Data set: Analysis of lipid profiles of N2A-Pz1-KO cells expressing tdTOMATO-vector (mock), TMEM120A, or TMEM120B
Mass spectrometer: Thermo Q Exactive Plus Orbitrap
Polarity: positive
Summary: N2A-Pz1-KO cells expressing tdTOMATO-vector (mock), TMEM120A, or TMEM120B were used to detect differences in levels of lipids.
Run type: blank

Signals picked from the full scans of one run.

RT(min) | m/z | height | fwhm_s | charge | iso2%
8.06 | 437.243 | 2.8e4 | 17 | - | -
8.06 | 442.258 | 2.6e4 | 28 | - | -
8.06 | 390.321 | 2.4e4 | 46 | - | -
8.06 | 350.253 | 2.3e4 | 27 | - | -
8.06 | 366.336 | 2.0e4 | 11 | - | -
8.06 | 615.887 | 2.0e4 | 9 | - | -
8.06 | 344.227 | 1.8e4 | 15 | - | -
8.06 | 304.226 | 1.5e4 | 8 | - | -
8.07 | 382.113 | 4.0e4 | 13 | - | -
8.07 | 679.250 | 2.9e4 | 9 | - | -
8.07 | 339.293 | 2.5e4 | 13 | - | -
8.07 | 363.193 | 2.2e4 | 30 | - | -
8.07 | 544.828 | 2.1e4 | 7 | - | -
8.07 | 368.315 | 1.9e4 | 7 | - | -
8.07 | 323.067 | 1.9e4 | 5 | - | -
8.07 | 303.195 | 1.8e4 | 4 | - | -
8.07 | 655.000 | 1.7e4 | 10 | - | -
8.08 | 320.919 | 4.3e4 | 18 | - | -
8.08 | 321.263 | 4.1e4 | 18 | - | -
8.08 | 354.263 | 3.7e4 | 22 | - | -
8.08 | 444.183 | 2.8e4 | 10 | - | -
8.08 | 428.337 | 2.1e4 | 11 | - | -
8.08 | 480.943 | 2.0e4 | 10 | - | -
8.08 | 658.996 | 1.8e4 | 3 | - | -
8.08 | 370.258 | 1.8e4 | 9 | - | -
8.08 | 367.189 | 1.6e4 | 5 | - | -
8.08 | 884.746 | 3.0e4 | 19 | - | -
8.08 | 358.295 | 2.5e4 | 39 | - | -
8.08 | 360.274 | 2.5e4 | 23 | - | -
8.08 | 309.242 | 2.4e4 | 18 | - | -
8.08 | 615.946 | 2.4e4 | 22 | - | -
8.08 | 323.219 | 2.3e4 | 6 | - | -
8.08 | 546.826 | 2.3e4 | 15 | - | -
8.08 | 446.238 | 2.1e4 | 6 | - | -
8.08 | 432.295 | 2.1e4 | 21 | - | -
8.08 | 368.916 | 2.0e4 | 9 | - | -
8.08 | 444.331 | 1.9e4 | 5 | - | -
8.08 | 426.342 | 1.8e4 | 16 | - | -
8.08 | 357.238 | 1.7e4 | 6 | - | -
8.08 | 459.094 | 1.6e4 | 5 | - | -
8.08 | 348.237 | 1.5e4 | 9 | - | -
8.08 | 368.977 | 1.4e4 | 4 | - | -
8.09 | 840.566 | 3.7e4 | 7 | - | -
8.09 | 317.231 | 3.5e4 | 20 | - | -
8.09 | 437.882 | 3.3e4 | 20 | - | -
8.09 | 882.749 | 3.2e4 | 15 | - | -
8.09 | 347.182 | 3.0e4 | 12 | - | -
8.09 | 886.743 | 2.6e4 | 12 | - | -
8.09 | 510.905 | 2.5e4 | 13 | - | -
8.09 | 309.206 | 2.3e4 | 8 | - | -
8.09 | 880.752 | 2.2e4 | 13 | - | -
8.09 | 309.148 | 2.0e4 | 3 | - | -
8.09 | 341.268 | 2.0e4 | 5 | - | -
8.09 | 456.390 | 1.9e4 | 4 | - | -
8.09 | 503.977 | 1.9e4 | 18 | - | -
8.09 | 392.227 | 1.8e4 | 4 | - | -
8.10 | 339.214 | 3.6e4 | 7 | - | -
8.10 | 422.201 | 3.1e4 | 13 | - | -
8.10 | 399.192 | 3.1e4 | 11 | - | -
8.10 | 486.297 | 3.0e4 | 12 | - | -
8.10 | 308.206 | 2.1e4 | 10 | - | -
8.10 | 321.145 | 2.0e4 | 6 | - | -
8.10 | 312.216 | 1.8e4 | 4 | - | -
8.11 | 459.932 | 4.0e4 | 19 | - | -
8.11 | 481.936 | 3.6e4 | 17 | - | -
8.11 | 359.331 | 3.6e4 | 12 | - | -
8.11 | 334.258 | 3.1e4 | 21 | - | -
8.11 | 536.886 | 2.5e4 | 7 | - | -
8.11 | 491.958 | 1.9e4 | 21 | - | -
8.12 | 328.320 | 5.2e4 | 17 | - | -
8.12 | 418.249 | 4.1e4 | 7 | - | -
8.12 | 457.093 | 3.7e4 | 18 | - | -
8.12 | 311.257 | 3.0e4 | 19 | - | -
8.12 | 307.187 | 2.8e4 | 22 | - | -
8.12 | 362.289 | 2.8e4 | 30 | - | -
8.12 | 344.242 | 2.4e4 | 35 | - | -
8.12 | 460.857 | 2.1e4 | 10 | - | -
8.12 | 416.336 | 1.8e4 | 4 | - | -
8.12 | 376.232 | 1.7e4 | 13 | - | -
8.12 | 655.997 | 1.5e4 | 4 | - | -
8.12 | 331.172 | 1.3e4 | 6 | - | -
8.13 | 375.199 | 5.0e4 | 19 | - | -
8.13 | 451.258 | 3.7e4 | 20 | - | -
8.13 | 514.899 | 3.5e4 | 9 | - | -
8.13 | 315.135 | 2.2e4 | 12 | - | -
8.13 | 323.257 | 1.6e4 | 7 | - | -
8.13 | 311.221 | 1.5e4 | 3 | - | -
8.14 | 796.540 | 4.6e4 | 7 | - | -
8.14 | 300.164 | 4.1e4 | 16 | - | -
8.14 | 441.361 | 3.9e4 | 20 | - | -
8.14 | 318.921 | 3.8e4 | 22 | - | -
8.14 | 340.284 | 2.4e4 | 10 | - | -
8.14 | 408.295 | 2.1e4 | 12 | - | -
8.14 | 366.299 | 1.7e4 | 4 | - | -
8.14 | 414.321 | 1.5e4 | 7 | - | -
8.14 | 471.269 | 3.7e4 | 10 | - | -
8.14 | 447.283 | 3.2e4 | 4 | - | -
8.14 | 342.300 | 2.4e4 | 27 | - | -
8.14 | 313.140 | 2.1e4 | 11 | - | -
8.14 | 567.911 | 2.1e4 | 9 | - | -
8.14 | 458.289 | 1.4e4 | 4 | - | -
8.14 | 602.364 | 1.4e4 | 4 | - | -
8.15 | 500.313 | 3.5e4 | 10 | - | -
8.15 | 532.286 | 3.2e4 | 7 | - | -
8.15 | 322.237 | 3.1e4 | 18 | - | -
8.15 | 364.268 | 3.0e4 | 18 | - | -
8.15 | 406.352 | 2.6e4 | 15 | - | -
8.15 | 353.173 | 2.5e4 | 13 | - | -
8.15 | 455.902 | 2.4e4 | 18 | - | -
8.15 | 329.268 | 1.7e4 | 4 | - | -
8.16 | 367.245 | 2.9e4 | 10 | - | -
8.16 | 414.357 | 2.5e4 | 13 | - | -
8.16 | 616.462 | 2.1e4 | 9 | - | -
8.16 | 523.899 | 2.0e4 | 5 | - | -
8.16 | 797.543 | 2.0e4 | 12 | - | -
8.16 | 448.141 | 1.6e4 | 3 | - | -
8.17 | 356.352 | 4.6e4 | 23 | - | -
8.17 | 351.175 | 3.5e4 | 11 | - | -
8.17 | 377.345 | 2.3e4 | 13 | - | -
8.17 | 359.218 | 2.2e4 | 17 | - | -
8.17 | 489.961 | 2.0e4 | 5 | - | -
8.17 | 363.309 | 1.8e4 | 9 | - | -
8.17 | 308.221 | 1.6e4 | 5 | - | -
8.18 | 303.252 | 4.2e4 | 11 | - | -
8.18 | 311.182 | 3.3e4 | 19 | - | -
8.18 | 317.210 | 2.7e4 | 9 | - | -
8.18 | 343.244 | 1.9e4 | 3 | - | -
8.18 | 317.268 | 1.8e4 | 5 | - | -
8.19 | 372.154 | 4.1e4 | 10 | - | -
8.19 | 306.227 | 3.6e4 | 15 | - | -
8.19 | 314.305 | 3.0e4 | 26 | - | -
8.19 | 307.225 | 2.5e4 | 9 | - | -
8.19 | 371.198 | 2.1e4 | 8 | - | -
8.19 | 381.297 | 1.8e4 | 10 | - | -
8.19 | 402.284 | 1.7e4 | 12 | - | -
8.19 | 374.159 | 1.7e4 | 4 | - | -
8.19 | 426.305 | 1.7e4 | 10 | - | -
8.19 | 338.268 | 1.5e4 | 10 | - | -
8.20 | 352.169 | 5.9e4 | 10 | - | -
8.20 | 316.248 | 5.5e4 | 9 | - | -
8.20 | 709.491 | 3.5e4 | 13 | - | -
8.20 | 305.211 | 2.3e4 | 16 | - | -
8.20 | 363.187 | 2.3e4 | 13 | - | -
8.20 | 358.294 | 2.3e4 | 11 | - | -
8.20 | 323.219 | 2.2e4 | 3 | - | -
8.20 | 319.247 | 2.1e4 | 17 | - | -
8.20 | 494.914 | 2.1e4 | 3 | - | -
8.20 | 617.978 | 2.1e4 | 9 | - | -
8.20 | 352.160 | 1.6e4 | 7 | - | -
8.21 | 410.326 | 3.4e4 | 10 | - | -
8.21 | 397.335 | 3.3e4 | 8 | - | -
8.21 | 346.258 | 2.9e4 | 64 | - | -
8.21 | 372.346 | 2.7e4 | 7 | - | -
8.21 | 332.205 | 2.0e4 | 11 | - | -
8.21 | 542.206 | 1.9e4 | 7 | - | -
8.21 | 388.305 | 1.8e4 | 14 | - | -
8.21 | 376.305 | 1.7e4 | 11 | - | -
8.21 | 371.203 | 1.4e4 | 6 | - | -
8.21 | 498.399 | 4.8e4 | 13 | - | -
8.21 | 386.326 | 3.6e4 | 9 | - | -
8.21 | 315.177 | 2.4e4 | 18 | - | -
8.21 | 329.315 | 2.4e4 | 12 | - | -
8.21 | 487.216 | 2.3e4 | 10 | - | -
8.21 | 371.315 | 2.2e4 | 16 | - | -
8.21 | 370.367 | 2.2e4 | 10 | - | -
8.21 | 308.243 | 1.9e4 | 8 | - | -
8.21 | 487.180 | 1.6e4 | 6 | - | -
8.21 | 387.271 | 1.5e4 | 7 | - | -
8.22 | 309.148 | 1.6e4 | 5 | - | -
8.22 | 468.352 | 1.4e4 | 5 | - | -
8.23 | 304.248 | 4.4e4 | 25 | - | -
8.23 | 572.436 | 4.3e4 | 7 | - | -
8.23 | 460.293 | 3.0e4 | 8 | - | -
8.23 | 374.253 | 2.6e4 | 5 | - | -
8.23 | 416.267 | 2.5e4 | 13 | - | -
8.23 | 310.235 | 2.4e4 | 19 | - | -
8.23 | 426.393 | 2.2e4 | 6 | - | -
8.23 | 516.427 | 1.9e4 | 7 | - | -
8.23 | 342.263 | 1.9e4 | 7 | - | -
8.24 | 362.957 | 2.3e4 | 12 | - | -
8.24 | 424.362 | 2.2e4 | 16 | - | -
8.24 | 316.211 | 1.7e4 | 7 | - | -
8.24 | 514.899 | 1.6e4 | 5 | - | -
8.25 | 354.311 | 3.5e4 | 5 | - | -
8.25 | 439.149 | 2.7e4 | 10 | - | -
8.25 | 335.219 | 2.3e4 | 14 | - | -
8.25 | 338.253 | 1.9e4 | 7 | - | -
8.25 | 531.108 | 1.8e4 | 6 | - | -
8.25 | 415.117 | 1.4e4 | 6 | - | -
8.26 | 301.216 | 2.3e4 | 12 | - | -
8.26 | 504.319 | 1.8e4 | 9 | - | -
8.26 | 442.124 | 1.7e4 | 7 | - | -
8.26 | 623.974 | 1.5e4 | 5 | - | -
8.27 | 440.267 | 3.2e4 | 10 | - | -
8.27 | 356.315 | 2.8e4 | 24 | - | -
8.27 | 538.243 | 1.9e4 | 4 | - | -
8.27 | 401.286 | 1.4e4 | 6 | - | -
8.27 | 441.296 | 1.4e4 | 5 | - | -
8.27 | 304.167 | 2.5e4 | 11 | - | -
8.27 | 374.289 | 2.5e4 | 11 | - | -
8.27 | 529.413 | 2.1e4 | 4 | - | -
8.27 | 390.357 | 1.8e4 | 9 | - | -
8.27 | 375.156 | 1.7e4 | 5 | - | -
8.27 | 307.226 | 1.7e4 | 6 | - | -
8.27 | 307.188 | 1.7e4 | 4 | - | -
8.27 | 358.221 | 1.7e4 | 4 | - | -
8.27 | 346.331 | 1.6e4 | 6 | - | -
8.28 | 665.465 | 5.3e4 | 11 | - | -
8.28 | 368.279 | 2.6e4 | 9 | - | -
8.28 | 502.411 | 2.4e4 | 10 | - | -
8.28 | 326.268 | 1.5e4 | 5 | - | -
8.29 | 515.423 | 4.1e4 | 16 | - | -
8.29 | 422.364 | 4.0e4 | 10 | - | -
8.29 | 416.109 | 1.9e4 | 12 | - | -
8.29 | 358.331 | 1.7e4 | 4 | - | -
8.29 | 303.195 | 1.6e4 | 9 | - | -
8.29 | 374.326 | 1.4e4 | 5 | - | -
8.29 | 420.318 | 1.4e4 | 4 | - | -
8.30 | 325.234 | 4.6e4 | 17 | - | -
8.30 | 328.284 | 2.1e4 | 7 | - | -
8.30 | 393.135 | 2.0e4 | 7 | - | -
8.30 | 567.909 | 1.8e4 | 6 | - | -
8.30 | 615.887 | 1.6e4 | 7 | - | -
8.31 | 321.145 | 2.9e4 | 10 | - | -
8.31 | 320.315 | 2.1e4 | 4 | - | -
8.31 | 339.289 | 1.4e4 | 5 | - | -
8.32 | 329.208 | 3.2e4 | 13 | - | -
8.32 | 370.294 | 1.9e4 | 6 | - | -
8.33 | 528.410 | 5.3e4 | 9 | - | -
8.33 | 317.151 | 4.6e4 | 9 | - | -
8.33 | 325.273 | 3.6e4 | 9 | - | -
8.33 | 339.171 | 3.1e4 | 6 | - | -
8.33 | 342.096 | 1.6e4 | 4 | - | -
8.34 | 396.312 | 3.1e4 | 15 | - | -
8.34 | 344.279 | 3.1e4 | 3 | - | -
8.34 | 395.182 | 2.8e4 | 9 | - | -
8.34 | 350.326 | 2.8e4 | 8 | - | -
8.34 | 380.316 | 2.8e4 | 8 | - | -
8.34 | 408.367 | 2.7e4 | 16 | - | -
8.34 | 357.241 | 4.5e4 | 7 | - | -
8.34 | 485.387 | 3.6e4 | 5 | - | -
8.34 | 398.362 | 2.9e4 | 6 | - | -
8.34 | 440.292 | 2.8e4 | 6 | - | -
8.34 | 842.451 | 2.6e4 | 8 | - | -
8.34 | 320.279 | 2.2e4 | 14 | - | -
8.34 | 336.168 | 2.1e4 | 11 | - | -
8.35 | 339.250 | 3.9e4 | 8 | - | -
8.35 | 470.302 | 3.1e4 | 4 | - | -
8.35 | 348.274 | 2.7e4 | 10 | - | -
8.35 | 327.252 | 2.2e4 | 6 | - | -
8.35 | 301.215 | 2.1e4 | 4 | - | -
8.36 | 331.284 | 4.2e4 | 4 | - | -
8.36 | 407.196 | 2.4e4 | 10 | - | -
8.37 | 330.299 | 4.4e4 | 7 | - | -
8.37 | 316.198 | 4.0e4 | 6 | - | -
8.37 | 365.345 | 3.7e4 | 7 | - | -
8.37 | 358.264 | 3.7e4 | 16 | - | -
8.37 | 372.346 | 3.1e4 | 6 | - | -
8.37 | 359.205 | 3.1e4 | 4 | - | -
8.37 | 331.212 | 2.9e4 | 15 | - | -
8.37 | 310.235 | 2.8e4 | 4 | - | -
8.38 | 442.213 | 4.9e4 | 6 | - | -
8.38 | 412.209 | 4.1e4 | 10 | - | -
8.39 | 650.004 | 4.5e4 | 15 | - | -
8.39 | 646.009 | 3.3e4 | 9 | - | -
8.39 | 384.346 | 3.2e4 | 8 | - | -
8.39 | 331.226 | 2.8e4 | 5 | - | -
8.40 | 375.308 | 4.4e4 | 7 | - | -
8.40 | 324.237 | 3.2e4 | 6 | - | -
8.40 | 378.013 | 4.8e4 | 15 | - | -
8.40 | 338.341 | 3.9e4 | 6 | - | -
8.41 | 337.313 | 4.4e4 | 11 | - | -
8.41 | 399.346 | 3.4e4 | 3 | - | -
8.42 | 727.355 | 4.7e4 | 10 | - | -
8.42 | 358.201 | 4.2e4 | 9 | - | -
8.42 | 345.319 | 3.9e4 | 6 | - | -
8.43 | 533.387 | 5.3e4 | 3 | - | -
8.43 | 426.394 | 4.1e4 | 5 | - | -
8.45 | 361.146 | 5.8e4 | 13 | - | -
8.46 | 412.341 | 5.5e4 | 7 | - | -
8.46 | 657.993 | 5.2e4 | 59 | - | -
8.46 | 569.904 | 4.8e4 | 6 | - | -
8.46 | 318.242 | 4.8e4 | 8 | - | -
8.46 | 310.222 | 4.7e4 | 4 | - | -
8.47 | 378.482 | 5.2e4 | 12 | - | -
8.48 | 414.263 | 5.7e4 | 10 | - | -
8.49 | 325.143 | 4.9e4 | 7 | - | -
8.50 | 397.334 | 5.3e4 | 5 | - | -
8.51 | 400.247 | 5.1e4 | 8 | - | -
8.51 | 556.157 | 4.3e4 | 5 | - | -
8.52 | 514.386 | 4.6e4 | 4 | - | -
8.52 | 307.093 | 4.4e4 | 12 | - | -
8.53 | 352.286 | 4.3e4 | 10 | - | -
8.53 | 361.298 | 3.5e4 | 9 | - | -
8.53 | 375.308 | 5.8e4 | 11 | - | -
8.53 | 332.993 | 5.6e4 | 6 | - | -
8.53 | 344.315 | 5.1e4 | 8 | - | -
8.53 | 338.289 | 5.1e4 | 7 | - | -
8.53 | 339.288 | 4.8e4 | 5 | - | -
8.54 | 591.249 | 5.6e4 | 8 | - | -
8.54 | 311.219 | 5.5e4 | 4 | - | -
8.54 | 324.274 | 3.7e4 | 7 | - | -
8.54 | 346.294 | 3.7e4 | 4 | - | -
8.55 | 411.093 | 4.1e4 | 5 | - | -
8.56 | 484.253 | 4.9e4 | 6 | - | -
8.57 | 326.232 | 4.0e4 | 3 | - | -
8.57 | 374.196 | 3.4e4 | 10 | - | -
8.58 | 625.967 | 5.3e4 | 11 | - | -
8.58 | 445.335 | 5.2e4 | 8 | - | -
8.58 | 338.232 | 4.5e4 | 6 | - | -
8.58 | 320.242 | 3.9e4 | 4 | - | -
8.58 | 366.284 | 3.8e4 | 12 | - | -
8.58 | 311.257 | 3.7e4 | 14 | - | -
8.58 | 358.201 | 3.1e4 | 7 | - | -
8.59 | 431.891 | 4.3e4 | 7 | - | -
8.59 | 531.889 | 4.3e4 | 9 | - | -
8.59 | 331.002 | 3.3e4 | 42 | - | -
8.59 | 338.107 | 3.9e4 | 9 | - | -
8.59 | 359.149 | 3.7e4 | 5 | - | -
8.59 | 318.242 | 3.5e4 | 8 | - | -
8.60 | 364.232 | 5.5e4 | 17 | - | -
8.60 | 323.298 | 5.0e4 | 5 | - | -
8.60 | 380.336 | 3.7e4 | 7 | - | -
8.60 | 388.268 | 3.2e4 | 13 | - | -
8.60 | 423.387 | 3.0e4 | 5 | - | -
8.60 | 542.425 | 2.6e4 | 9 | - | -
8.60 | 303.141 | 2.6e4 | 4 | - | -
8.61 | 344.279 | 3.7e4 | 10 | - | -
8.61 | 384.346 | 3.2e4 | 5 | - | -
8.61 | 313.256 | 2.0e4 | 4 | - | -
8.62 | 722.503 | 5.3e4 | 4 | - | -
8.62 | 393.376 | 4.6e4 | 13 | - | -
8.62 | 417.246 | 3.4e4 | 6 | - | -
8.62 | 361.003 | 3.3e4 | 6 | - | -
8.62 | 766.530 | 3.2e4 | 8 | - | -
8.62 | 325.254 | 3.0e4 | 10 | - | -
8.62 | 309.278 | 2.8e4 | 6 | - | -
8.62 | 611.952 | 2.7e4 | 12 | - | -
8.62 | 345.160 | 2.6e4 | 8 | - | -
8.62 | 402.284 | 2.1e4 | 7 | - | -
8.63 | 376.269 | 5.2e4 | 9 | - | -
8.63 | 515.423 | 5.1e4 | 11 | - | -
8.63 | 316.248 | 3.5e4 | 18 | - | -
8.63 | 339.289 | 3.3e4 | 9 | - | -
8.63 | 341.229 | 3.3e4 | 8 | - | -
8.63 | 398.362 | 3.1e4 | 8 | - | -
8.63 | 357.147 | 3.0e4 | 8 | - | -
8.63 | 356.316 | 3.0e4 | 8 | - | -
8.63 | 334.258 | 2.9e4 | 8 | - | -
8.63 | 310.222 | 2.8e4 | 10 | - | -
8.64 | 333.152 | 4.3e4 | 8 | - | -
8.64 | 337.235 | 4.0e4 | 3 | - | -
8.64 | 414.263 | 4.0e4 | 7 | - | -
8.64 | 436.879 | 3.4e4 | 13 | - | -
8.64 | 319.226 | 3.2e4 | 3 | - | -
8.64 | 390.111 | 2.9e4 | 6 | - | -
8.64 | 400.341 | 2.8e4 | 21 | - | -
8.64 | 328.284 | 2.7e4 | 2 | - | -
8.64 | 349.140 | 2.2e4 | 11 | - | -
8.64 | 315.252 | 1.6e4 | 4 | - | -
8.65 | 406.352 | 2.7e4 | 20 | - | -
8.65 | 353.151 | 2.2e4 | 6 | - | -
8.65 | 622.974 | 2.0e4 | 5 | - | -
8.65 | 302.232 | 1.9e4 | 33 | - | -
8.65 | 370.258 | 1.8e4 | 13 | - | -
8.66 | 412.284 | 5.0e4 | 12 | - | -
8.66 | 311.164 | 4.5e4 | 7 | - | -
8.66 | 586.452 | 2.5e4 | 3 | - | -
8.66 | 374.289 | 2.4e4 | 20 | - | -
8.66 | 307.260 | 2.1e4 | 6 | - | -
8.66 | 346.258 | 2.1e4 | 12 | - | -
8.66 | 306.227 | 2.0e4 | 10 | - | -
8.66 | 331.168 | 2.7e4 | 7 | - | -
8.66 | 332.296 | 2.7e4 | 33 | - | -
8.66 | 679.481 | 2.5e4 | 8 | - | -
8.66 | 368.279 | 2.0e4 | 33 | - | -
8.66 | 349.200 | 1.7e4 | 12 | - | -
8.66 | 446.280 | 1.6e4 | 8 | - | -
8.67 | 316.126 | 4.1e4 | 25 | - | -
8.67 | 569.905 | 3.1e4 | 46 | - | -
8.67 | 319.247 | 2.6e4 | 8 | - | -
8.67 | 556.891 | 2.3e4 | 32 | - | -
8.67 | 364.305 | 2.3e4 | 47 | - | -
8.67 | 438.357 | 1.8e4 | 12 | - | -
8.67 | 615.946 | 1.7e4 | 11 | - | -
8.67 | 383.278 | 1.5e4 | 3 | - | -
8.68 | 366.300 | 2.0e4 | 15 | - | -
8.68 | 390.321 | 1.9e4 | 4 | - | -
8.68 | 473.948 | 1.7e4 | 6 | - | -
8.68 | 350.217 | 1.5e4 | 5 | - | -
8.69 | 327.250 | 5.5e4 | 12 | - | -
8.69 | 678.478 | 5.1e4 | 11 | - | -
8.69 | 345.184 | 4.1e4 | 10 | - | -
8.69 | 592.948 | 2.8e4 | 7 | - | -
8.69 | 413.287 | 2.4e4 | 11 | - | -
8.69 | 363.216 | 2.3e4 | 5 | - | -
8.69 | 396.311 | 2.0e4 | 6 | - | -
8.69 | 429.894 | 1.6e4 | 8 | - | -
8.69 | 317.287 | 1.5e4 | 8 | - | -
8.69 | 323.258 | 1.5e4 | 11 | - | -
